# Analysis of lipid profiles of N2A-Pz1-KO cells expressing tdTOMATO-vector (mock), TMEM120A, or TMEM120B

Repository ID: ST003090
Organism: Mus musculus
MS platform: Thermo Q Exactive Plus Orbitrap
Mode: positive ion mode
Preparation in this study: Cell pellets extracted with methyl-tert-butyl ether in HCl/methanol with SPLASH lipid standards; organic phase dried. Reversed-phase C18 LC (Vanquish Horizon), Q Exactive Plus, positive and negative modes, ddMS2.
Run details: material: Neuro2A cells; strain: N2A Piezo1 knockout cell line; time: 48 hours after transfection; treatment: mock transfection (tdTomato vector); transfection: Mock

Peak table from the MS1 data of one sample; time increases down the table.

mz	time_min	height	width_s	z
478.1772	11.41	7.7e4	11	-
381.2764	11.41	7.6e4	12	-
678.5057	11.42	2.9e5	9	1
324.2892	11.42	2.1e5	14	-
401.3730	11.42	1.7e5	12	-
367.3352	11.42	1.6e5	10	1
390.3019	11.42	9.0e4	9	-
392.3015	11.42	8.6e4	9	-
301.2109	11.43	6.4e5	11	-
711.5355	11.43	1.7e5	9	-
355.3677	11.43	1.5e5	12	1
402.3379	11.44	5.2e5	7	1
841.5061	11.44	3.8e5	11	1
404.3728	11.44	2.0e5	12	1
337.2706	11.44	1.4e5	12	-
863.4880	11.44	1.1e5	11	1
487.3749	11.44	1.0e5	9	-
372.3466	11.44	7.6e4	19	-
558.3523	11.45	5.9e5	20	1
407.2933	11.45	3.5e5	9	1
337.1041	11.45	2.2e5	20	-
333.2951	11.45	1.1e5	10	-
335.2551	11.45	1.1e5	9	-
430.3693	11.45	9.9e4	10	-
733.5176	11.45	9.0e4	9	-
383.3300	11.46	1.3e5	12	1
383.2128	11.46	1.1e5	12	1
554.4044	11.46	7.1e4	11	-
477.3932	11.46	1.5e5	10	1
397.2708	11.46	7.7e4	13	-
392.3727	11.47	1.6e5	12	-
459.3250	11.48	1.0e5	15	1
406.2969	11.48	8.1e4	9	-
460.3626	11.49	5.8e5	11	1
728.5872	11.49	4.7e5	11	1
503.4130	11.49	1.4e5	13	-
488.3939	11.49	1.1e5	15	1
355.2838	11.49	1.1e5	12	1
604.4327	11.49	9.7e4	13	1
365.3130	11.49	8.9e4	10	-
474.3782	11.49	7.6e4	15	-
398.2320	11.49	7.3e4	23	-
311.3052	11.50	2.3e5	12	1
677.8949	11.50	1.0e5	12	-
446.3466	11.50	8.1e4	13	-
425.3044	11.51	2.2e5	10	1
736.5478	11.52	9.1e4	20	1
516.4254	11.53	1.6e5	13	1
357.3470	11.53	4.4e5	10	1
502.4096	11.53	4.2e5	13	-
329.2445	11.54	1.8e5	19	-
379.3289	11.54	1.4e5	11	1
362.2895	11.54	1.3e5	11	-
766.4853	11.55	1.0e5	12	-
562.3860	11.56	4.1e5	21	1
401.3409	11.57	6.5e5	12	1
538.4225	11.57	1.8e5	11	-
678.3966	11.57	8.5e4	12	-
684.5610	11.58	5.0e5	11	1
748.5480	11.58	1.2e5	16	-
584.3680	11.58	8.2e4	19	-
512.4087	11.58	8.1e4	10	1
348.3467	11.59	2.2e5	11	1
381.3468	11.59	1.2e5	11	1
372.3660	11.59	7.4e4	11	-
489.5135	11.59	7.3e4	9	1
407.3125	11.59	2.7e5	13	1
385.3306	11.59	1.9e5	13	-
950.6341	11.59	9.8e4	9	1
351.2864	11.60	4.0e5	11	1
353.3020	11.60	2.9e5	11	1
778.5581	11.60	9.5e4	21	1
458.4673	11.60	8.2e4	12	-
342.3361	11.61	1.5e5	13	-
312.2972	11.61	1.3e5	12	-
335.3026	11.61	1.2e5	10	-
403.3607	11.61	8.5e4	11	-
313.3207	11.62	3.4e5	11	1
466.4248	11.62	1.6e5	11	1
393.3445	11.62	7.2e4	9	-
371.3626	11.63	3.0e5	11	-
331.3201	11.63	2.7e5	11	-
328.2298	11.63	1.5e5	12	-
374.3049	11.63	1.3e5	11	1
409.2295	11.63	1.2e5	14	1
334.2737	11.63	9.1e4	9	-
367.3201	11.63	7.5e4	15	-
402.3571	11.64	3.6e5	19	-
746.5319	11.64	1.4e5	13	1
311.2939	11.65	5.5e5	11	-
776.2956	11.65	4.1e5	18	-
356.2790	11.65	2.3e5	11	1
494.3597	11.65	1.1e5	13	-
355.2989	11.65	8.9e4	11	-
506.4773	11.66	4.1e5	10	1
798.2774	11.66	1.6e5	20	1
485.3611	11.66	1.4e5	12	-
511.3575	11.66	8.0e4	11	1
476.3939	11.66	7.1e4	10	-
467.3507	11.66	6.3e5	10	1
640.5348	11.66	5.3e5	11	1
462.3951	11.66	3.2e5	9	1
490.4265	11.66	1.3e5	9	1
532.4734	11.66	9.1e4	11	-
480.4056	11.66	7.8e4	9	-
336.3254	11.67	4.0e5	12	1
492.4612	11.67	1.0e5	11	-
310.2735	11.67	7.9e4	10	-
300.2891	11.67	7.2e4	11	-
466.3543	11.68	1.7e5	10	-
450.4144	11.68	1.7e5	12	1
414.4298	11.69	2.7e5	12	-
358.3073	11.69	1.1e5	11	-
611.4102	11.70	2.6e5	13	-
520.4928	11.70	1.8e5	11	1
777.2988	11.70	1.3e5	16	-
372.2560	11.70	8.8e4	11	-
721.5195	11.71	1.2e5	13	1
774.5243	11.72	1.1e5	9	1
752.5423	11.72	3.1e5	12	1
350.3047	11.73	5.2e5	11	1
720.5161	11.73	3.2e5	12	-
457.3281	11.73	1.5e5	12	-
355.2601	11.74	2.3e5	11	-
632.3886	11.75	1.7e5	13	1
415.4331	11.75	8.6e4	11	-
437.3448	11.76	4.8e5	11	1
423.3242	11.76	1.8e5	11	-
461.3984	11.76	1.3e5	14	-
358.3308	11.76	1.1e5	12	-
383.3625	11.76	1.0e5	10	-
494.4105	11.77	2.9e5	11	1
596.5085	11.78	5.6e5	11	1
423.3073	11.78	2.1e5	12	1
450.3569	11.78	1.4e5	11	1
758.2844	11.78	1.3e5	21	-
492.4392	11.78	7.8e4	13	-
429.2394	11.78	8.2e4	11	1
379.3174	11.78	8.0e4	11	-
758.4927	11.79	4.7e5	12	1
422.3256	11.79	1.6e5	11	-
463.3173	11.79	1.4e5	12	-
441.3354	11.79	1.3e5	12	-
418.3519	11.80	2.2e5	13	-
474.4420	11.81	1.0e5	11	-
749.5412	11.81	8.4e4	10	-
430.3520	11.82	3.9e5	11	-
435.3074	11.82	2.8e5	10	1
383.3148	11.83	2.0e5	13	-
327.3363	11.83	7.8e4	12	-
444.4038	11.84	3.6e5	12	1
618.4118	11.84	9.5e4	10	-
320.2917	11.85	4.1e5	9	1
431.3554	11.85	1.2e5	10	-
467.3695	11.85	8.2e4	10	-
343.3676	11.85	1.3e5	9	-
364.2323	11.85	8.1e4	251	-
468.4403	11.86	6.9e5	12	1
373.3216	11.86	1.8e5	11	-
430.3883	11.86	1.0e5	12	-
552.4825	11.87	5.2e5	11	1
323.2575	11.88	1.1e5	10	-
711.8751	11.89	3.1e5	9	2
700.8841	11.90	5.2e5	9	2
689.8932	11.91	7.0e5	11	2
680.8873	11.91	7.3e4	10	2
341.3520	11.91	6.2e5	11	1
428.4567	11.91	3.0e5	10	1
669.8973	11.91	2.2e5	9	2
399.4300	11.91	9.4e4	15	-
476.4091	11.91	8.0e4	12	-
884.5420	11.91	7.0e4	12	1
712.8785	11.92	1.0e5	6	-
582.5447	11.92	7.7e4	14	-
691.3978	11.92	7.5e4	9	2
442.4722	11.93	2.2e5	11	1
580.4327	11.94	5.4e5	13	1
612.5550	11.94	2.0e5	13	-
548.4663	11.94	9.2e4	11	-
784.5084	11.95	2.6e5	11	1
690.8964	11.95	2.0e5	11	-
602.4146	11.95	1.0e5	11	-
1195.2189	11.96	9.2e4	10	-
327.2887	11.96	8.9e4	16	-
462.4143	11.97	1.1e5	21	-
356.3516	11.97	7.7e4	52	-
861.3841	11.98	3.5e5	24	-
854.5372	11.98	2.8e5	34	-
381.3354	11.98	1.5e5	10	1
387.3615	11.98	1.3e5	17	-
351.3252	11.98	1.2e5	13	1
588.3539	11.98	6.2e5	10	2
863.6268	11.98	2.9e5	10	-
775.2828	11.98	2.7e5	36	-
599.3448	11.98	1.6e5	12	2
579.3483	11.98	9.0e4	5	2
434.3832	11.99	5.5e5	11	1
508.4564	11.99	4.6e5	10	1
650.4743	11.99	3.3e5	12	1
439.3385	12.00	3.5e5	12	1
